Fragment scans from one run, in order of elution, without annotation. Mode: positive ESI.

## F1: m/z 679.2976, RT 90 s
[149.062, 3]
[180.059, 4]
[181.034, 3]
[184.113, 3]
[318.040, 3]
[320.207, 4]
[337.103, 42]
[338.108, 13]
[359.994, 4]
[365.135, 100]
[365.255, 4]
[366.140, 25]
[367.136, 4]
[413.056, 3]
[424.239, 4]
[434.497, 4]
[495.086, 4]
[519.123, 4]
[524.782, 4]
[558.905, 4]
[608.131, 3]
[646.050, 4]

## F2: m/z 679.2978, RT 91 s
[215.019, 6]
[237.051, 5]
[245.052, 5]
[285.060, 4]
[290.989, 4]
[337.106, 57]
[338.109, 24]
[339.101, 4]
[345.163, 5]
[365.136, 100]
[366.141, 21]
[367.141, 5]
[399.981, 4]
[405.162, 5]
[414.100, 4]
[422.022, 4]
[428.110, 4]
[525.735, 5]
[537.548, 5]
[624.449, 6]

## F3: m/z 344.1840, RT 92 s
[105.033, 45]
[106.038, 6]
[124.045, 5]
[125.093, 4]
[128.949, 5]
[133.082, 5]
[149.057, 4]
[162.930, 4]
[163.076, 100]
[164.078, 18]
[185.074, 4]
[189.026, 7]
[213.021, 4]
[214.119, 4]
[267.011, 4]
[290.328, 5]
[317.197, 5]
[318.998, 5]
[320.979, 4]
[329.206, 6]

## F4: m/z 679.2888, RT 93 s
[135.001, 3]
[217.012, 3]
[243.111, 4]
[297.983, 3]
[331.146, 3]
[337.106, 44]
[338.108, 15]
[339.114, 3]
[365.136, 100]
[366.140, 16]
[367.147, 6]
[368.145, 3]
[428.484, 4]
[482.083, 3]
[547.045, 3]

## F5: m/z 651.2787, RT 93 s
[178.999, 5]
[187.030, 5]
[309.161, 4]
[310.008, 4]
[337.106, 100]
[338.108, 26]
[339.115, 12]
[365.120, 3]
[366.143, 5]
[367.140, 4]
[370.121, 4]
[386.134, 5]
[387.080, 4]
[453.106, 4]
[483.477, 4]
[507.050, 4]
[523.099, 4]
[580.693, 4]
[630.540, 4]
[649.416, 4]

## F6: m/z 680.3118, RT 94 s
[156.080, 5]
[251.061, 5]
[277.183, 6]
[316.984, 5]
[331.975, 5]
[335.182, 6]
[336.220, 5]
[337.105, 71]
[337.210, 5]
[338.107, 22]
[339.110, 3]
[340.099, 5]
[340.972, 5]
[365.135, 100]
[366.137, 32]
[367.138, 4]
[441.061, 4]
[549.461, 5]
[563.205, 5]
[566.868, 5]

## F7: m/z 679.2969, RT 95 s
[206.953, 4]
[226.025, 4]
[337.104, 58]
[338.114, 14]
[339.111, 4]
[344.170, 4]
[362.132, 5]
[365.136, 100]
[365.200, 5]
[366.140, 23]
[367.150, 4]
[401.131, 4]
[517.136, 4]
[591.412, 5]
[652.089, 4]

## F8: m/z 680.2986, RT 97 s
[105.032, 6]
[149.060, 5]
[193.123, 4]
[215.923, 4]
[223.096, 4]
[287.965, 6]
[332.276, 4]
[337.105, 46]
[338.107, 13]
[365.136, 100]
[366.142, 19]
[367.136, 6]
[368.341, 4]
[414.152, 5]
[477.011, 4]
[499.947, 4]
[646.521, 5]

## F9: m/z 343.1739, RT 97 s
[105.033, 41]
[106.036, 6]
[107.037, 9]
[123.042, 4]
[136.860, 4]
[140.992, 4]
[151.086, 4]
[163.075, 100]
[164.078, 11]
[165.083, 4]
[198.126, 4]
[225.036, 5]
[233.158, 5]
[278.091, 4]
[296.132, 5]
[301.149, 4]
[301.173, 4]
[313.201, 4]
[319.073, 4]
[325.200, 4]
[341.242, 4]

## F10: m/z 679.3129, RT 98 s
[199.061, 5]
[291.067, 5]
[337.103, 68]
[338.105, 14]
[339.107, 5]
[340.884, 5]
[345.163, 5]
[351.243, 6]
[365.074, 6]
[365.137, 100]
[366.137, 58]
[366.211, 5]
[366.287, 5]
[367.142, 6]
[368.150, 5]
[371.189, 7]
[383.100, 5]
[404.023, 5]
[425.030, 5]
[554.538, 6]
[594.132, 5]

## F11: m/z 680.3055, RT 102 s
[163.072, 2]
[169.049, 2]
[243.102, 3]
[330.138, 3]
[335.207, 3]
[337.061, 2]
[337.105, 52]
[338.110, 11]
[339.102, 3]
[365.136, 100]
[365.179, 3]
[366.140, 15]
[367.136, 3]
[399.245, 2]
[407.009, 3]
[415.091, 4]
[424.100, 3]
[440.531, 2]
[499.583, 3]
[591.242, 2]
[604.788, 2]
[659.538, 5]

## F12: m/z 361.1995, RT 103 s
[105.034, 18]
[106.036, 4]
[122.102, 4]
[145.009, 3]
[149.064, 4]
[158.096, 3]
[163.075, 100]
[164.079, 11]
[167.067, 4]
[169.129, 4]
[181.050, 4]
[183.025, 4]
[204.077, 4]
[250.079, 4]
[287.024, 4]
[296.194, 4]
[315.231, 4]
[319.165, 4]
[320.175, 5]
[327.103, 4]
[341.077, 4]
[359.187, 4]

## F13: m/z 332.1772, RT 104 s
[105.034, 36]
[106.038, 6]
[142.072, 5]
[145.050, 5]
[146.065, 5]
[149.059, 100]
[150.065, 9]
[151.062, 5]
[159.075, 5]
[166.056, 7]
[167.067, 8]
[171.100, 10]
[195.065, 7]
[199.182, 4]
[219.133, 5]
[223.069, 5]
[243.079, 5]
[270.125, 5]
[293.766, 5]
[316.121, 5]
[330.126, 5]
[330.213, 8]

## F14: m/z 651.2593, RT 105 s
[117.987, 8]
[212.974, 6]
[319.066, 6]
[335.808, 6]
[337.104, 100]
[338.107, 32]
[339.117, 9]
[339.340, 6]
[343.064, 7]
[365.133, 13]
[366.782, 7]
[384.982, 7]
[441.692, 7]
[465.213, 7]
[518.158, 8]
[590.145, 6]
[604.993, 6]
[642.039, 6]

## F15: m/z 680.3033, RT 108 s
[125.091, 4]
[149.072, 4]
[153.075, 4]
[189.077, 4]
[225.036, 4]
[267.082, 4]
[337.104, 55]
[338.106, 22]
[339.108, 6]
[358.035, 4]
[365.137, 100]
[366.139, 21]
[367.142, 9]
[374.098, 4]
[389.066, 4]
[399.929, 4]
[423.097, 4]
[453.063, 4]
[486.726, 4]
[491.761, 4]
[496.105, 4]
[496.605, 5]

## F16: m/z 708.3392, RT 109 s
[105.031, 5]
[127.089, 5]
[157.011, 4]
[165.089, 4]
[196.966, 5]
[253.037, 5]
[279.080, 4]
[299.058, 4]
[317.686, 4]
[317.998, 5]
[320.043, 4]
[339.051, 4]
[341.013, 4]
[364.900, 4]
[365.135, 100]
[366.138, 25]
[367.147, 14]
[374.087, 5]
[406.120, 5]
[459.114, 5]
[529.553, 6]
[553.326, 4]

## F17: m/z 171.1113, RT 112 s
[95.051, 25]
[96.997, 27]
[97.068, 27]
[105.984, 21]
[109.027, 23]
[110.039, 31]
[111.009, 32]
[111.042, 44]
[112.050, 24]
[113.937, 25]
[126.032, 46]
[132.004, 25]
[137.044, 27]
[141.055, 39]
[141.093, 21]
[142.055, 21]
[150.049, 21]
[152.107, 25]
[152.956, 22]
[153.043, 23]
[155.108, 24]
[169.053, 100]

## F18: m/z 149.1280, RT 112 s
[105.032, 100]
[105.065, 13]
[114.981, 13]
[121.028, 22]
[129.067, 13]
[140.068, 19]
[141.086, 17]
[147.047, 18]

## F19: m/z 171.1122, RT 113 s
[95.053, 33]
[103.080, 32]
[105.004, 33]
[109.961, 36]
[116.071, 38]
[119.026, 38]
[123.082, 67]
[124.043, 36]
[125.099, 35]
[126.091, 30]
[128.974, 30]
[130.121, 35]
[141.054, 83]
[141.983, 42]
[142.054, 92]
[149.048, 32]
[150.018, 47]
[153.091, 30]
[154.967, 35]
[155.103, 35]
[158.993, 38]
[169.050, 100]

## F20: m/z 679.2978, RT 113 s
[101.075, 4]
[108.056, 4]
[110.074, 4]
[123.082, 4]
[149.060, 4]
[188.075, 5]
[207.113, 4]
[266.001, 4]
[281.113, 4]
[337.105, 47]
[338.106, 11]
[339.112, 6]
[349.112, 4]
[365.134, 100]
[366.140, 17]
[367.149, 10]
[369.131, 4]
[434.108, 4]
[436.925, 4]
[471.145, 4]
[551.130, 4]
[675.285, 5]

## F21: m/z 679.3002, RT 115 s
[105.033, 5]
[152.073, 4]
[162.028, 4]
[195.968, 5]
[208.142, 4]
[213.044, 4]
[258.052, 5]
[275.115, 4]
[289.076, 4]
[321.001, 5]
[337.105, 43]
[338.107, 16]
[351.165, 4]
[365.136, 100]
[366.136, 18]
[378.673, 4]
[383.096, 4]
[522.122, 5]
[525.639, 5]
[563.993, 4]
[596.868, 4]
[677.317, 4]

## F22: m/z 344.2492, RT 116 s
[105.034, 62]
[123.044, 7]
[125.067, 9]
[129.060, 6]
[135.057, 5]
[137.056, 6]
[139.040, 6]
[153.055, 13]
[155.116, 5]
[163.076, 100]
[164.080, 14]
[165.043, 5]
[170.072, 5]
[178.999, 5]
[180.016, 5]
[185.082, 13]
[187.108, 5]
[207.070, 6]
[231.067, 5]
[263.074, 7]
[308.068, 6]
[341.240, 6]

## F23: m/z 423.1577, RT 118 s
[119.049, 11]
[123.044, 25]
[124.048, 9]
[125.048, 8]
[136.075, 10]
[139.040, 33]
[149.065, 7]
[169.052, 9]
[185.075, 7]
[196.041, 7]
[207.056, 12]
[224.098, 9]
[225.109, 10]
[254.158, 7]
[290.036, 10]
[291.087, 100]
[292.089, 27]
[298.113, 8]
[358.931, 7]
[375.126, 7]
[408.873, 7]
[413.234, 7]

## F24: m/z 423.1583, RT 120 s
[121.033, 8]
[123.045, 40]
[139.040, 34]
[151.035, 8]
[151.074, 8]
[165.057, 16]
[185.052, 7]
[192.089, 10]
[197.083, 8]
[200.101, 10]
[223.096, 13]
[224.095, 9]
[267.056, 8]
[291.086, 100]
[291.179, 8]
[292.090, 11]
[328.122, 9]
[353.206, 11]
[377.154, 8]
[386.021, 8]
[395.164, 8]
[410.749, 8]

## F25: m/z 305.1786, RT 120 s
[101.059, 29]
[108.070, 34]
[110.975, 30]
[115.109, 29]
[120.081, 31]
[122.037, 59]
[137.060, 100]
[141.041, 30]
[153.072, 29]
[153.089, 38]
[174.096, 31]
[179.116, 30]
[181.056, 31]
[185.042, 30]
[188.067, 30]
[189.015, 34]
[212.099, 30]
[249.043, 30]
[257.105, 30]
[259.114, 30]
[285.274, 30]
[298.141, 30]

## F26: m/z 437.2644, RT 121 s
[97.025, 81]
[110.075, 64]
[115.086, 64]
[141.048, 77]
[150.057, 71]
[151.037, 77]
[159.093, 64]
[177.023, 94]
[177.100, 74]
[185.083, 84]
[191.092, 64]
[237.116, 64]
[243.111, 64]
[252.146, 64]
[280.031, 90]
[297.047, 71]
[326.654, 81]
[373.184, 81]
[391.155, 87]
[414.185, 87]
[423.171, 71]
[435.269, 100]

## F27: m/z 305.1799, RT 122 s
[104.057, 20]
[115.088, 20]
[129.102, 34]
[130.076, 22]
[137.058, 100]
[145.127, 18]
[170.118, 20]
[179.071, 35]
[193.981, 22]
[199.011, 20]
[200.106, 18]
[209.026, 20]
[212.948, 20]
[214.113, 18]
[222.974, 19]
[243.117, 20]
[256.085, 19]
[258.084, 20]
[271.139, 22]
[273.113, 27]
[274.119, 19]
[303.151, 19]

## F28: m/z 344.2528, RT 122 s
[95.014, 5]
[105.033, 44]
[110.034, 5]
[116.071, 5]
[123.044, 5]
[135.041, 6]
[139.038, 5]
[141.098, 5]
[154.062, 7]
[163.075, 100]
[164.081, 25]
[171.097, 8]
[177.112, 5]
[181.055, 6]
[185.081, 18]
[189.121, 5]
[214.122, 5]
[216.073, 5]
[243.086, 6]
[282.184, 5]
[327.200, 17]
[328.212, 7]

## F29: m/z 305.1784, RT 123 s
[122.034, 8]
[132.045, 8]
[137.059, 100]
[138.063, 21]
[168.033, 8]
[188.065, 7]
[188.996, 8]
[197.082, 7]
[215.031, 8]
[227.939, 8]
[241.047, 8]
[241.094, 7]
[245.083, 7]
[259.075, 8]
[267.048, 8]
[267.830, 15]
[277.141, 8]
[286.179, 11]
[286.835, 8]
[287.141, 10]
[287.175, 10]
[303.181, 8]

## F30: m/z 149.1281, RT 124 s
[105.035, 100]
[105.069, 12]
[106.036, 9]
[107.054, 12]
[116.065, 15]
[119.085, 14]
[123.077, 17]
[130.006, 14]
[130.024, 14]
[132.007, 15]
[132.113, 13]
[133.018, 16]
[133.957, 14]
[134.063, 18]
[137.063, 19]
[141.058, 16]

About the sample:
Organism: Homo sapiens
Instrument: maXis
Material: skin swab
Project: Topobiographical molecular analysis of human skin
